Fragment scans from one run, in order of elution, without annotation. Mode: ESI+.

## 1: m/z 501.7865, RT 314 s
229.1540 100,
185.1642 41,
217.1335 36,
383.2287 35,
245.1272 34,
213.1596 28,
286.1755 25,
136.0753 25,
155.0811 21,
261.1245 15,
399.2025 13,
230.1573 11,
183.1487 9,
384.2326 9,
233.1271 8,
408.1898 7,
127.0857 6,
268.1657 6,
302.1508 6,
211.1452 6,
215.1379 5,
120.0795 5,
186.1684 5,
246.1305 5,
337.2234 4,
287.1783 4,
388.1875 4,
218.1361 4,
252.1330 4,
358.2108 4

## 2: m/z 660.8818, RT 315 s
344.1822 100,
227.1029 45,
296.1970 29,
583.3248 27,
199.1074 19,
197.1285 18,
345.1856 17,
395.2647 16,
229.1181 14,
455.2659 13,
342.1824 10,
584.3281 9,
247.1293 8,
169.1332 7,
326.1721 7,
492.3179 6,
295.1897 5,
297.1999 5,
367.2701 5,
245.1256 5,
472.2898 4,
228.1067 4,
454.2318 4,
486.2701 4,
427.2721 4

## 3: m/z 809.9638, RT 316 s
360.1897 100,
361.1931 22,
263.1379 15,
459.2583 4

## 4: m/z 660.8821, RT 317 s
344.1812 100,
227.1024 46,
583.3231 35,
296.1963 32,
197.1288 20,
199.1084 20,
345.1847 18,
455.2643 18,
395.2650 16,
245.1147 16,
342.1803 15,
229.1186 14,
584.3257 12,
169.1337 10,
247.1289 9,
492.3175 8,
297.1987 7,
555.3303 6,
367.2694 6,
326.1710 5,
427.2694 5,
242.1508 5,
295.1893 5,
472.2915 5,
228.1058 5,
396.2683 5,
454.2321 5,
217.1340 4,
456.2687 4,
486.2679 4,
393.2498 4

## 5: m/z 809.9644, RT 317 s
360.1899 100,
361.1932 25,
263.1380 16,
638.3473 4,
459.2578 4

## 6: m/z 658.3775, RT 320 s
245.1130 100,
583.3232 34,
455.2632 18,
342.1806 17,
584.3256 13,
246.1173 13,
655.3879 9,
344.1820 8,
427.2682 8,
472.2913 8,
211.1435 7,
638.3512 6,
197.1273 6,
217.1338 6,
555.3306 6,
296.1955 5,
486.2692 5,
120.0807 5,
227.1017 5,
183.1485 5,
169.1328 5,
343.1838 5,
314.1845 5,
456.2678 5,
355.1607 4,
358.2110 4,
195.1119 4,
656.3926 4,
650.3851 4,
332.1457 4

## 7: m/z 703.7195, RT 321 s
245.1133 100,
200.1388 77,
228.1346 31,
583.3222 20,
229.1534 18,
638.3513 16,
701.3739 13,
425.2095 13,
700.3665 12,
201.1407 12,
342.1828 11,
455.2657 10,
308.1937 10,
246.1140 9,
244.1276 9,
344.1815 9,
215.1379 8,
425.7099 8,
211.1415 8,
169.1337 7,
537.3059 7,
230.1142 7,
212.1010 7,
584.3298 6,
195.1134 6,
155.1161 6,
620.3448 6,
183.1110 5,
326.2054 5,
409.2436 5,
197.1272 5,
183.1478 4,
296.2016 4,
343.1949 4,
227.1012 4,
555.3252 4

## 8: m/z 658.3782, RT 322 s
245.1128 100,
583.3207 35,
342.1801 17,
455.2632 17,
584.3254 12,
655.3857 11,
246.1159 11,
472.2901 8,
332.1431 7,
211.1437 7,
427.2678 6,
656.3905 6,
215.1379 6,
638.3502 6,
183.1496 6,
217.1341 6,
344.1817 5,
555.3262 5,
120.0806 5,
227.1031 5,
456.2664 5,
486.2697 5,
308.1967 5,
296.1963 5,
169.1320 5,
197.1268 5,
229.1526 5,
343.1830 4,
358.2118 4,
314.1857 4

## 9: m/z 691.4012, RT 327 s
344.1807 100,
583.3219 87,
227.1025 59,
584.3242 33,
199.1081 32,
342.1802 31,
455.2637 28,
215.1392 20,
345.1834 19,
472.2904 17,
229.1178 16,
245.1276 16,
478.2664 15,
211.1436 15,
486.2671 15,
272.1611 13,
638.3495 12,
326.1722 10,
650.3820 10,
183.1478 10,
555.3252 9,
456.2676 9,
427.2707 9,
682.3881 9,
197.1277 8,
247.1275 8,
585.3239 8,
523.8160 8,
314.1845 8,
421.2451 8,
244.1278 7,
228.1041 7,
217.1325 7,
424.7459 7,
279.1350 7,
120.0802 7

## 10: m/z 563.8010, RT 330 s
230.1132 100,
261.1599 32,
289.1545 30,
337.2228 28,
399.2016 17,
365.2156 15,
162.0916 15,
245.1279 14,
213.0867 14,
183.1492 14,
217.1338 13,
155.0812 12,
231.1160 11,
252.1343 10,
386.2074 10,
227.1022 8,
229.1533 8,
240.1715 6,
455.2621 6,
344.1859 6,
338.2253 6,
171.1493 6,
262.1600 5,
133.0605 5,
290.1546 5,
533.2729 5,
199.1076 5,
342.1777 4,
120.0813 4,
366.2224 4

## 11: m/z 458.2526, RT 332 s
261.1597 100,
229.1545 99,
217.1321 64,
289.1543 60,
162.0907 55,
245.1272 52,
399.2035 28,
155.0801 21,
286.1780 20,
259.1802 17,
262.1630 16,
146.0949 14,
290.1547 14,
183.1497 12,
230.1564 11,
386.2059 11,
302.1484 10,
383.2290 10,
246.1321 10,
211.1428 9,
400.2050 8,
173.0910 7,
218.1388 6,
163.0962 6,
303.1517 5,
127.0878 5,
259.1487 5,
98.0966 5,
120.0792 5,
136.0761 5,
371.2142 5,
197.1256 4,
342.1762 4,
287.1756 4,
247.1452 4

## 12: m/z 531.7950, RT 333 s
215.1387 100,
229.1548 55,
275.1752 22,
183.1122 21,
409.2419 13,
308.1954 12,
169.1324 11,
272.1585 11,
183.1478 10,
211.1461 8,
195.1121 8,
216.1418 8,
391.2328 7,
230.1590 7,
197.1273 7,
426.2690 7,
230.1135 6,
155.0822 6,
440.2486 6,
112.1124 5,
303.1653 5,
276.1787 5,
162.0892 4,
316.1861 4

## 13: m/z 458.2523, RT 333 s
229.1538 100,
261.1583 94,
289.1536 69,
245.1265 63,
217.1332 62,
162.0916 53,
146.0956 48,
399.2040 34,
259.1790 25,
262.1609 24,
211.1451 23,
286.1743 21,
155.0822 20,
383.2270 16,
173.0925 15,
230.1576 15,
247.1388 13,
260.1882 12,
190.1243 12,
147.0981 10,
218.1391 10,
386.2044 10,
371.2086 10,
287.1739 9,
215.0795 9,
120.0818 8,
337.2230 8,
183.1499 8,
400.2072 8,
188.1459 8,
127.0862 8,
215.1396 8,
116.0737 8,
270.1436 8,
290.1607 8,
302.1505 7

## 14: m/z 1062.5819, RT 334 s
638.3501 100,
852.4827 89,
853.4810 44,
537.3008 36,
848.4490 35,
639.3517 33,
620.3408 23,
409.2437 23,
215.1395 22,
519.2928 20,
308.1958 18,
849.4522 17,
619.3441 13,
391.2364 12,
854.4829 12,
229.1530 12,
245.1124 11,
331.1622 11,
518.3024 11,
410.2465 10,
444.2473 10,
621.3421 9,
308.1614 8,
834.4734 8,
244.1302 8,
538.3077 8,
316.1835 8,
594.3472 8,
344.1783 7,
610.3525 7,
583.3215 6,
230.1136 6,
440.2507 6,
527.2774 6,
640.3585 6,
545.2908 6

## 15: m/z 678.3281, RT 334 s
229.1545 100,
199.0710 25,
534.2197 24,
440.2502 23,
212.1028 16,
647.3033 13,
230.1584 12,
270.1078 10,
244.1287 10,
185.0916 7,
167.0820 7,
516.2109 6,
648.3093 6,
535.2227 6,
441.2533 5,
242.1136 5,
343.1969 4,
314.1525 4,
309.1456 4,
211.1422 4,
183.1472 4

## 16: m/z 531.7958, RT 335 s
215.1388 100,
229.1539 52,
183.1130 20,
275.1741 19,
216.1426 14,
409.2428 11,
308.1955 10,
183.1492 8,
272.1599 6,
211.1419 6,
169.1335 6,
112.1110 6,
312.1919 6,
426.2717 5,
230.1552 5,
391.2324 5,
120.0811 5,
308.1597 4,
244.1313 4,
155.0835 4

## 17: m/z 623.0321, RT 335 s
623.0327 100,
540.0082 98,
477.9906 39,
558.0195 31,
393.9718 22,
475.9962 20,
455.9877 19,
415.9724 16,
413.9780 13,
541.0100 12,
331.9534 10,
289.9444 6,
183.1504 6,
478.9909 5,
457.9896 5,
229.1552 5,
351.9613 5,
353.9569 5,
373.9657 5,
395.9693 5,
263.1055 5,
329.9605 4

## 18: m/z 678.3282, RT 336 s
229.1544 100,
534.2206 26,
199.0714 23,
440.2508 20,
212.1033 20,
244.1306 15,
230.1576 14,
647.3041 13,
270.1081 10,
167.0817 8,
185.0924 7,
535.2241 6,
183.1489 6,
441.2522 6,
516.2098 6,
309.1471 5,
245.1315 5,
436.1806 5,
242.1147 5,
341.1812 5,
648.3041 5,
314.1491 4,
209.1286 4,
367.1627 4,
583.2522 4,
230.1131 4

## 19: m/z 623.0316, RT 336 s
623.0330 100,
540.0071 95,
477.9901 36,
558.0161 29,
393.9713 22,
455.9883 21,
475.9946 20,
415.9727 14,
413.9778 13,
541.0104 11,
331.9546 11,
351.9611 7,
289.9431 6,
457.9812 5,
287.9471 5,
478.9840 4,
353.9572 4,
329.9590 4,
229.1550 4,
559.0193 4

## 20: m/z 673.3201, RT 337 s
244.1297 100,
267.1344 28,
147.0768 14,
245.1318 11,
227.1035 7,
229.1555 5

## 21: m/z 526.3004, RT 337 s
229.1545 100,
215.1382 61,
395.2281 49,
312.1703 47,
245.1147 45,
227.1541 43,
413.2198 33,
171.0929 28,
342.1819 22,
526.3015 21,
187.1063 19,
267.1401 18,
181.0947 18,
197.1649 17,
284.1762 13,
244.1297 13,
120.0824 13,
455.2666 11,
246.1152 11,
225.1588 11,
211.1406 11,
522.3060 10,
197.1295 10,
217.1331 10,
396.2333 9,
414.2246 9,
130.0664 9,
268.1408 8,
166.0864 8,
269.1514 8,
183.1484 8,
158.0853 8,
264.1357 7,
230.1521 7,
366.2036 7,
427.2755 7

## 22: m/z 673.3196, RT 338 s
244.1283 100,
267.1323 24,
147.0771 17,
245.1300 10,
227.1016 8,
229.1527 7

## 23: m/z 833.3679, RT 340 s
260.1236 100,
411.1878 54,
340.1508 30,
383.1911 17,
261.1256 16,
229.1550 15,
185.0913 13,
326.2065 13,
574.2505 10,
136.0761 10,
412.1886 10,
423.1881 8,
215.1392 8,
360.1906 7,
225.1223 7,
341.1540 7,
546.2542 6,
197.1279 5,
245.1161 5,
244.1292 4

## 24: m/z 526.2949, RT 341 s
245.1139 100,
342.1823 39,
455.2629 29,
197.1641 26,
225.1595 14,
427.2675 13,
120.0820 13,
217.1339 11,
246.1179 11,
130.0654 9,
472.2899 9,
229.1543 9,
300.1701 7,
358.2146 7,
195.1140 7,
98.0975 6,
209.0897 6,
355.1624 5,
227.1045 5,
343.1845 5,
314.1872 5,
486.2693 5,
428.2756 5,
456.2635 5,
263.1418 5,
322.2108 5,
148.0620 5,
181.0981 4,
226.1635 4

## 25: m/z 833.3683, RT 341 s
260.1238 100,
340.1500 42,
411.1884 41,
326.2053 31,
229.1542 27,
360.1908 23,
261.1253 21,
383.1929 18,
136.0742 15,
245.1193 13,
185.0947 13,
574.2548 10,
215.1414 10,
412.1913 9,
225.1214 9,
423.1857 9,
197.1268 8,
183.1472 7,
230.1147 7,
244.1292 7,
263.1373 7,
211.1433 7,
242.1107 7,
546.2572 6,
226.1542 6,
226.1231 6,
384.1938 5,
341.1566 5,
169.1312 5,
120.0797 5,
327.2026 5

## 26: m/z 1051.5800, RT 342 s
583.3256 100,
827.4302 96,
245.1138 53,
828.4328 47,
584.3284 43,
455.2654 40,
807.4735 29,
342.1815 24,
229.1554 23,
225.1590 16,
1051.5857 15,
373.1743 14,
244.1313 14,
322.2102 13,
344.1842 12,
829.4390 12,
624.2465 11,
555.3289 11,
383.2213 10,
808.4775 9,
472.2916 9,
566.3308 9,
355.1610 9,
360.1937 9,
585.3303 8,
427.2719 7,
638.3591 7,
230.1122 7,
227.1048 7,
486.2682 7,
679.4224 6,
341.1813 6,
215.1435 6,
556.3272 6,
440.2520 5,
428.2119 5

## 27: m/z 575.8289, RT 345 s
227.1016 100,
344.1820 98,
197.1646 96,
342.1801 88,
455.2633 71,
199.1069 65,
225.1578 58,
229.1176 44,
245.1269 37,
229.1553 32,
472.2898 31,
427.2704 31,
456.2642 29,
195.1114 27,
198.1678 22,
211.1432 21,
555.3281 21,
120.0796 19,
217.1319 19,
98.0946 18,
247.1269 18,
345.1838 16,
573.3068 16,
215.1372 16,
486.2687 15,
326.1703 15,
566.3306 14,
266.1465 14,
228.1044 13,
286.1723 13,
574.3214 13,
189.0896 13,
428.2711 12,
116.0697 12,
181.0605 11,
358.2123 11

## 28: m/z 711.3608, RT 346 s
428.2131 100,
331.1599 25,
673.3353 21,
429.2151 20,
698.3845 19,
323.1710 19,
599.3157 14,
229.1539 12,
226.1182 11,
391.2328 9,
526.2667 9,
617.3265 8,
212.1395 8,
674.3369 8,
278.1487 7,
296.1608 7,
419.2290 7,
195.1117 7,
699.3864 7,
244.1287 6,
411.1893 6,
120.0808 6,
332.1642 5,
268.1660 5,
245.1169 5,
430.2206 5,
234.1084 5,
295.1753 5,
575.2816 5,
410.2032 5,
314.1335 5,
395.2312 5,
216.0969 4

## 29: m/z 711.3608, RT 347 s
428.2131 100,
331.1612 24,
429.2157 24,
673.3384 21,
323.1705 19,
698.3851 18,
229.1549 16,
599.3178 11,
226.1182 10,
278.1503 10,
617.3285 9,
212.1384 8,
296.1606 8,
674.3384 7,
391.2339 7,
526.2698 7,
209.0921 7,
575.2816 6,
709.3182 6,
120.0818 6,
419.2275 6,
699.3944 6,
195.1117 6,
294.1803 5,
314.1353 5,
440.2491 5,
600.3198 5,
234.1083 5,
244.1303 4,
245.1209 4,
576.2831 4,
395.2272 4

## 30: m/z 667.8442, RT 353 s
341.1816 100,
244.1289 54,
342.1864 16,
665.3298 11,
245.1289 7,
391.2369 7,
278.1493 7,
599.3184 7,
229.1555 6,
526.2686 6,
120.0811 6,
147.0748 6,
617.3318 5,
395.2269 5,
296.1636 5,
209.0902 4

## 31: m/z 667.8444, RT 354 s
341.1811 100,
244.1287 55,
342.1829 16,
229.1528 15,
278.1481 10,
599.3182 8,
245.1301 8,
383.2259 8,
526.2653 7,
211.1445 6,
268.1675 5,
230.1115 5,
130.0639 5,
120.0809 5,
395.2289 5,
183.1471 5,
334.1529 4,
419.2280 4,
488.2479 4,
324.1551 4,
209.0905 4,
195.1117 4,
665.3340 4

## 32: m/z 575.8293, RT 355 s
229.1536 100,
344.1800 42,
227.1032 40,
574.3130 34,
197.0915 32,
197.1650 32,
199.1063 28,
342.1801 28,
230.1569 25,
225.1606 19,
455.2611 19,
217.1315 18,
345.1794 18,
229.1170 17,
245.1265 16,
198.0944 15,
120.0816 13,
183.1488 11,
461.2303 10,
343.1855 9,
472.2879 9,
316.1620 9,
427.2715 8,
218.1347 8,
116.0718 8,
98.0976 7,
198.1694 7,
317.1643 7,
461.2064 7,
228.1023 7,
247.1241 7,
244.1269 6,
230.1137 6,
555.3297 6,
208.1078 6,
349.1490 6

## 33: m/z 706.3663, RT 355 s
230.1133 100,
411.2231 39,
383.2281 28,
365.2179 25,
337.2223 21,
594.3264 17,
609.3383 15,
574.2857 12,
231.1158 11,
412.2252 10,
312.1543 10,
213.0872 9,
399.2020 6,
384.2307 6,
595.3260 6,
610.3444 5,
245.1252 5,
366.2194 5,
229.1538 5,
183.1478 4,
252.1347 4,
217.1332 4,
581.3442 4

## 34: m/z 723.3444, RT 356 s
229.1544 100,
440.2502 33,
439.2911 29,
212.1033 28,
534.2180 21,
360.1390 18,
289.1003 17,
230.1573 15,
280.2024 11,
441.2531 8,
343.1954 8,
244.1290 7,
379.1972 7,
183.1484 7,
647.3026 7,
535.2200 6,
561.3350 5,
720.3608 5,
526.2113 5,
589.3437 5,
516.2132 4,
245.1129 4,
261.1122 4

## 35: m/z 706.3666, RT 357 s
230.1129 100,
411.2234 34,
365.2180 23,
383.2263 23,
337.2216 20,
594.3216 14,
609.3397 14,
574.2861 10,
231.1154 10,
229.1552 10,
312.1536 9,
245.1209 7,
213.0867 6,
610.3405 6,
366.2198 6,
412.2259 6,
399.2062 5,
252.1319 5,
595.3248 5,
384.2288 5,
183.1470 5,
294.1451 4,
217.1323 4

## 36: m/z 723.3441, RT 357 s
229.1544 100,
440.2483 32,
212.1028 30,
534.2204 21,
439.2890 17,
289.1035 16,
230.1566 14,
360.1407 12,
441.2516 9,
261.1075 9,
244.1275 8,
146.0826 7,
720.3611 7,
647.3010 7,
440.2871 6,
379.1977 6,
183.1519 6,
184.1074 5,
245.1146 5,
230.1130 5,
721.3569 5,
526.2148 5,
619.3041 4,
535.2137 4,
332.1527 4,
673.2795 4

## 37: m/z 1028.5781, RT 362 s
383.2273 100,
627.3502 48,
229.1548 21,
402.2382 20,
239.1748 19,
628.3508 17,
384.2322 14,
399.2043 11,
790.4094 11,
408.1888 11,
646.3603 9,
1028.5800 8,
211.1789 8,
499.2906 7,
217.1317 6,
647.3563 6,
403.2403 5,
286.1779 5,
583.3276 5,
245.1254 5,
629.3555 5,
827.4298 5,
618.3609 5,
380.1942 4,
791.4138 4,
365.2202 4

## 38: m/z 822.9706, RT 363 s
360.1912 100,
361.1958 23,
263.1390 16,
229.1555 8,
638.3491 6,
245.1146 6,
215.1362 5,
383.2264 5,
459.2606 5,
362.1945 5,
409.2414 4,
254.1497 4,
326.2075 4

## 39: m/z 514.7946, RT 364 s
229.1543 100,
211.1801 87,
245.1170 54,
239.1751 48,
217.1324 34,
286.1727 23,
402.2417 19,
133.0853 18,
230.1597 18,
399.2018 17,
136.0771 16,
383.2218 14,
342.1825 13,
98.0983 13,
240.1752 13,
155.0798 12,
456.2670 11,
455.2645 11,
211.1079 11,
261.1263 10,
244.1323 10,
299.0998 10,
120.0812 10,
215.1363 9,
183.1499 9,
177.1101 8,
195.1128 8,
130.0643 7,
226.1269 7,
187.1044 7,
227.1060 7,
174.0604 7,
246.1226 6,
343.1594 6,
253.1727 6,
212.1832 6

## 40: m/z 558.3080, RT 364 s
236.1393 100,
215.1384 36,
219.1122 36,
151.0510 28,
229.1533 27,
264.1340 22,
230.1124 18,
183.1506 16,
163.0499 15,
216.1419 12,
237.1227 11,
237.1442 10,
211.1451 9,
220.1141 8,
537.2993 8,
177.1123 8,
360.1909 8,
263.1460 8,
273.1247 8,
308.1940 8,
120.0835 7,
201.1231 7,
213.0877 7,
391.2324 6,
244.1274 6,
313.1499 6,
245.1265 6,
133.0885 6,
254.1493 6,
409.2401 5,
440.2431 5,
171.1139 5,
116.0666 5,
197.1281 5,
217.1317 5,
294.1797 5

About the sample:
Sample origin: Cutibacterium acnes
Mass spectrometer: maXis
Study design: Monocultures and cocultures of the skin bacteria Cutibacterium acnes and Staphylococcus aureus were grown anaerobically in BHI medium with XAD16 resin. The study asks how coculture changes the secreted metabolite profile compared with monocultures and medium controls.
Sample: treatment: monoculture; method: C18 reversed phase, maXis Q-TOF, ESI positive; setting: anaerobic; material: culture XAD16 extract; extract: methanol-water (4:1); medium: BHI with XAD16; strain: KPA171202
Data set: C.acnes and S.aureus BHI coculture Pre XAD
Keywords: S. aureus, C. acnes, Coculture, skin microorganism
